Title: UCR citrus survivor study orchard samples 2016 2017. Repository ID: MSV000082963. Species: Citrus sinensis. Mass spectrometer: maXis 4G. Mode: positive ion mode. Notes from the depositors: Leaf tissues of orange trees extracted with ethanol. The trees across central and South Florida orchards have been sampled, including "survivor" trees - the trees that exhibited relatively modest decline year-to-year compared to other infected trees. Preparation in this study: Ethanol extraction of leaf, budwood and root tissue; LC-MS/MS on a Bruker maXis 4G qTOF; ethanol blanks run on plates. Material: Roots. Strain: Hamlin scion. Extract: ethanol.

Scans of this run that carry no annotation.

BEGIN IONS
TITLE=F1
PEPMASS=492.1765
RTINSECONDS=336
175.0361 5
251.0673 15
262.1859 5
264.0981 100
265.0992 14
270.0983 5
275.0685 3
282.1075 20
283.1097 4
290.9030 3
305.1302 4
360.1787 3
373.1774 3
386.1046 4
430.8725 3
445.2339 9
489.2205 60
490.2251 33
END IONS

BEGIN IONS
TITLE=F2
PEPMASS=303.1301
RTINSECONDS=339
169.0945 26
180.0952 29
218.1123 24
229.0982 26
230.0938 45
239.1029 38
240.1055 84
245.0642 28
249.1120 50
252.1156 31
258.0701 67
262.1079 53
269.0669 34
272.0510 32
286.0672 53
287.0783 100
290.0801 28
301.0547 26
END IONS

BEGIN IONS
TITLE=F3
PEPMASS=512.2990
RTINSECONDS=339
148.0578 5
205.1014 5
251.0665 16
265.0683 5
269.0794 7
281.0748 22
282.0936 7
285.1667 6
288.0873 5
299.0840 6
301.1856 6
343.0391 5
359.2364 6
438.8240 5
441.1407 6
482.1229 6
510.1527 5
512.3018 100
END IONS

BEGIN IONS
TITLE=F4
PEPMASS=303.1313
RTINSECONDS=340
206.0690 19
207.0826 17
215.0823 16
225.0648 22
227.0982 17
233.0765 15
240.1109 100
249.1135 35
258.0749 72
259.0939 21
269.0675 24
270.0739 15
271.1165 15
272.0585 16
280.9917 15
281.0777 20
286.0728 15
287.0787 75
END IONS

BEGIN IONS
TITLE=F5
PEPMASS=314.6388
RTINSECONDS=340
149.0602 27
165.0683 14
178.0586 11
187.0399 14
206.0762 24
215.0836 9
217.1024 12
218.1087 10
219.0833 13
227.1184 9
229.0841 12
240.1078 100
241.0866 13
249.1139 49
250.1175 9
257.0789 44
258.1243 9
262.1049 21
END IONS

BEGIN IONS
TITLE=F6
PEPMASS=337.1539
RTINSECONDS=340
136.9912 1
188.0599 1
201.0520 1
201.0765 1
229.0847 1
233.0869 1
240.1022 1
249.0774 1
273.0198 1
294.9318 1
295.9209 1
298.8707 2
302.0779 1
330.9185 1
333.1492 1
334.0467 1
335.1284 1
337.1538 100
END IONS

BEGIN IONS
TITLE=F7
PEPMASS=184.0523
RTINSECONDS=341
78.9839 18
97.9674 9
126.0455 12
128.0556 14
133.9783 10
140.0586 10
152.0330 11
155.0599 10
159.9456 10
159.9712 27
160.9765 9
161.0361 76
170.0406 100
173.0489 13
174.0407 19
177.9754 10
179.0435 10
182.0526 18
END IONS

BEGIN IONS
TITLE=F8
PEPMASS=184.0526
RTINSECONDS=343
97.9663 20
101.9502 17
105.0364 12
124.0073 19
148.0272 25
151.9929 28
152.0265 16
157.9552 10
159.9739 19
161.0345 71
162.0044 14
170.0399 100
172.9695 18
174.9731 18
177.9756 11
178.0632 17
179.0389 28
184.0538 15
END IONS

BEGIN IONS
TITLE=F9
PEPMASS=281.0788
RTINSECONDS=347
181.0883 1
281.0785 100
END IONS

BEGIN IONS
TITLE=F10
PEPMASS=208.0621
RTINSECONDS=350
125.9854 9
141.0203 7
147.0358 8
156.0774 8
165.0677 10
167.0366 10
176.0435 11
178.0334 7
185.0465 100
193.0898 7
194.0034 9
194.0491 49
197.0480 9
199.0563 10
200.0496 17
201.0561 13
202.1075 8
208.0612 17
END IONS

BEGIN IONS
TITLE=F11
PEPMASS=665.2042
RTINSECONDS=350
181.0876 38
196.1120 79
259.0942 46
260.1043 26
284.1640 26
290.0771 26
333.0607 47
351.0711 38
416.1195 100
420.1594 31
425.1213 51
521.1548 53
521.6600 31
533.6791 37
536.1567 55
536.6627 60
548.6918 29
549.6934 28
END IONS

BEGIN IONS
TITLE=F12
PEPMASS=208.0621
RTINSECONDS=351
84.9557 24
116.0207 21
123.0832 18
143.9964 45
155.0783 28
161.0353 23
162.0059 44
163.0281 30
163.0483 20
164.0409 32
167.0132 32
176.0451 46
184.1049 20
184.9468 18
185.0482 100
194.0522 57
200.0486 37
208.0645 69
END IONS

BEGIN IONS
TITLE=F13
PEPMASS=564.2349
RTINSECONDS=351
181.0899 4
196.1105 13
203.0713 5
259.0982 16
266.1540 6
281.0776 23
284.1684 4
299.0883 8
300.0846 3
304.1281 3
304.1548 7
306.1456 100
307.1488 21
308.1626 4
318.1047 4
324.1546 9
337.1047 10
379.0773 3
END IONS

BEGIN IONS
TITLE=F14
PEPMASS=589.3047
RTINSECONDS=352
166.0805 10
229.0835 21
244.9698 12
259.0783 12
284.1689 13
306.1453 100
307.1422 19
315.1109 11
341.1418 12
360.2183 11
361.2357 41
362.2363 18
369.1508 12
443.0362 12
444.8450 12
573.9363 12
584.1090 11
587.3993 35
END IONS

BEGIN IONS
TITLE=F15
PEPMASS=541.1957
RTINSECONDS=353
105.0323 41
240.8605 4
254.1167 100
255.1194 18
273.0655 4
281.0313 9
281.0771 58
282.0778 20
288.0600 4
288.0855 8
288.1362 4
299.0880 21
433.1290 9
456.1689 6
507.4992 10
510.0068 4
539.2599 5
541.1896 9
END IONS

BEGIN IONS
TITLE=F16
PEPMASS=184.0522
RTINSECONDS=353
113.9628 32
116.9710 9
129.0662 8
131.9736 8
134.0928 15
141.9585 20
142.9857 24
155.0593 10
159.9672 16
161.0360 88
161.0647 13
161.1009 9
162.0091 12
170.0403 100
174.9710 11
179.0102 8
179.0599 8
181.0905 12
END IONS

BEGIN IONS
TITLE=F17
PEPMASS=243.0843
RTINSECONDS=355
85.0631 27
97.9907 47
113.9620 41
116.0028 15
131.0490 21
131.9736 39
147.0469 22
154.9865 24
171.0778 24
175.0398 100
189.0554 58
200.0859 22
203.0414 26
213.0541 24
217.0833 25
220.0669 24
227.0689 72
241.0800 40
END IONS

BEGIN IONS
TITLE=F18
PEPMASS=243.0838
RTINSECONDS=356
97.9903 28
113.9635 19
131.9718 25
143.0868 15
171.0788 14
175.0381 100
176.0411 18
185.0047 15
189.0522 31
201.0765 15
203.0740 14
215.0660 32
217.0839 33
220.0714 16
227.0715 62
229.0514 16
229.0719 16
232.0841 21
END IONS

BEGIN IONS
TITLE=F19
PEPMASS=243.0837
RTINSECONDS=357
128.0629 20
131.0457 29
137.1365 19
154.0775 19
155.0606 19
169.0651 17
175.0356 57
187.0414 25
189.0507 100
190.1571 24
198.1388 17
203.0689 27
215.0359 18
217.0838 54
227.0715 65
228.0771 22
229.0883 54
232.0768 27
END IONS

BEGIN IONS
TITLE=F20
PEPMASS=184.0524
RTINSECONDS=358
84.9601 15
101.9472 10
113.0530 9
113.9646 8
123.9612 8
141.9561 14
142.9814 19
143.9952 8
152.0077 10
152.0311 9
159.9691 31
160.0126 10
161.0343 100
169.0512 16
170.0421 62
172.9645 14
174.9702 8
177.9766 9
END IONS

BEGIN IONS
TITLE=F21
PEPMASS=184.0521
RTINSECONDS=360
113.9642 59
115.9753 27
117.8552 22
129.0692 26
141.9564 90
143.0915 24
144.9896 26
155.0799 49
159.9696 48
161.0375 79
163.0050 25
170.0414 100
170.9583 25
171.0394 24
172.0367 30
177.9838 36
178.0601 38
182.0493 41
END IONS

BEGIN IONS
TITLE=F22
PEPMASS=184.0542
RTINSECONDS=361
84.9449 16
97.9521 16
97.9662 15
97.9823 25
128.0598 15
138.9675 16
142.0460 45
143.9972 33
159.9692 30
161.0352 34
161.2007 18
169.0686 22
170.0408 100
173.0470 16
177.9763 29
178.0551 20
179.0464 28
182.0464 18
END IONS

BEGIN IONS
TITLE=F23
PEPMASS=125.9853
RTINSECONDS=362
84.9595 100
102.9585 12
110.0075 12
116.0377 13
116.9670 6
123.0186 12
125.9855 11
END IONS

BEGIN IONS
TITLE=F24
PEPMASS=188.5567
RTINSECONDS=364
131.0494 100
132.0467 22
142.9803 17
162.0529 20
176.0777 20
177.0489 38
187.0355 23
END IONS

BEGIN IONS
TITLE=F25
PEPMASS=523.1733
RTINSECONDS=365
259.0961 2
260.0980 1
261.1015 1
265.0831 100
266.0865 15
270.0733 1
279.0762 2
281.0779 19
282.0810 3
283.0910 2
288.0833 3
296.0796 1
297.0868 1
299.0885 5
391.1181 1
399.1192 3
400.1270 2
408.1229 2
END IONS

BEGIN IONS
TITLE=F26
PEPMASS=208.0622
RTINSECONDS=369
102.9712 7
124.9875 5
155.0834 7
158.0348 8
162.0451 5
167.0360 14
176.0410 100
176.2271 7
185.0461 66
187.0269 7
190.1461 6
194.0517 13
196.9171 6
197.0563 10
199.0557 7
204.0546 5
206.0558 5
208.0623 58
END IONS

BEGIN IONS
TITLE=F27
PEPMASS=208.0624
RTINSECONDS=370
84.9585 20
114.0242 7
139.0429 12
143.9970 16
148.0460 12
148.1399 7
155.0521 7
156.0223 7
158.0292 20
167.0358 21
167.1883 12
176.0408 100
184.9699 15
185.0465 66
194.0502 33
200.0454 13
204.0728 8
208.0657 31
END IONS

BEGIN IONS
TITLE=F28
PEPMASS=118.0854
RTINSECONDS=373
117.0662 7
117.9774 4
118.0661 11
118.0861 100
118.1212 24
END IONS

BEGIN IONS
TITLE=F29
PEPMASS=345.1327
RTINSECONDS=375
105.0323 57
107.0798 7
217.0086 8
224.1068 100
229.0789 6
231.0308 10
246.9798 6
260.9998 8
262.0913 7
273.0757 24
286.1049 6
299.1319 8
299.1624 7
311.1811 6
327.1180 8
329.1025 10
343.1200 9
345.1346 33
END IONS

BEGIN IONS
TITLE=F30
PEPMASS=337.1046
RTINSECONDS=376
105.0385 6
105.0710 9
143.0772 7
145.0930 9
147.0406 10
190.0727 8
202.0818 6
203.0627 7
217.1489 6
217.1744 8
228.9008 8
235.1728 6
255.0722 8
287.0710 6
296.0607 7
315.1184 7
332.1003 7
337.1052 100
END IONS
